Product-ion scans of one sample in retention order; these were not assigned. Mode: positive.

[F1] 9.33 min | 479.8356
102.0683 : 28 / 133.0846 : 72 / 144.0771 : 52 / 166.0907 : 26 / 177.1110 : 100 / 289.1616 : 39 / 333.1890 : 69 / 437.2303 : 25

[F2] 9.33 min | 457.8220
133.0854 : 100 / 144.0759 : 46 / 177.1097 : 61 / 289.1589 : 49 / 333.1839 : 71 / 377.2122 : 85 / 391.1862 : 34 / 419.2264 : 46 / 435.2764 : 46 / 437.2265 : 35

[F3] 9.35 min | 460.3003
133.0877 : 13 / 177.1093 : 9 / 333.1807 : 7 / 377.2118 : 7 / 419.2217 : 6 / 437.2459 : 6 / 457.2870 : 6 / 457.7893 : 9 / 460.2986 : 100

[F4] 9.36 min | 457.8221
133.0866 : 100 / 144.0758 : 74 / 177.1115 : 72 / 289.1613 : 50 / 333.1903 : 90 / 435.7810 : 48

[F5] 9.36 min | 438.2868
177.1115 : 11 / 435.2800 : 9 / 435.7816 : 14 / 436.2686 : 12 / 438.2845 : 100

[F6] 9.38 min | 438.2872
133.0842 : 11 / 435.2845 : 13 / 435.7813 : 19 / 438.2872 : 100

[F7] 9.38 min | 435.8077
133.0849 : 100 / 177.1150 : 39 / 277.0947 : 40 / 303.1103 : 45 / 413.2655 : 38 / 413.7748 : 44

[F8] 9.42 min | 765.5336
133.0854 : 2 / 765.5344 : 100

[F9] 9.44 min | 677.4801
677.4808 : 100

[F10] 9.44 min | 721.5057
721.5062 : 100

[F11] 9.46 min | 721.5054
177.1106 : 1 / 721.5062 : 100

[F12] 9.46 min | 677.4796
676.4659 : 1 / 677.4807 : 100 / 677.6027 : 2

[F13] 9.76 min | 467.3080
133.0852 : 11 / 166.0881 : 8 / 188.1261 : 10 / 333.1919 : 8 / 467.3078 : 100

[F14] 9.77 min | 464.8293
133.0855 : 100 / 144.0765 : 55 / 177.1097 : 94 / 188.1007 : 68 / 333.1772 : 69

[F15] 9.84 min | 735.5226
177.1076 : 4 / 735.5204 : 100

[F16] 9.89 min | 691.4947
177.1116 : 1 / 691.4944 : 100

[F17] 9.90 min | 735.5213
735.5206 : 100

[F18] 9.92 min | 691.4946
691.4936 : 100

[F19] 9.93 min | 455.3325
188.1245 : 4 / 455.3314 : 100

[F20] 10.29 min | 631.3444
511.3860 : 9 / 512.4041 : 5 / 631.3436 : 100

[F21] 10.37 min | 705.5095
705.5092 : 100

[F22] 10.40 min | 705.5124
705.5116 : 100

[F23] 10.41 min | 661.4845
133.0890 : 1 / 661.4847 : 100

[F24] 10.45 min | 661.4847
661.4839 : 100

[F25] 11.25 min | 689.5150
688.5010 : 3 / 689.5156 : 100

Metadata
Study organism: Homo sapiens
Acquired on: maXis
Material: child mattress dust
Health: no asthma
Project: Mattress Dust
MassIVE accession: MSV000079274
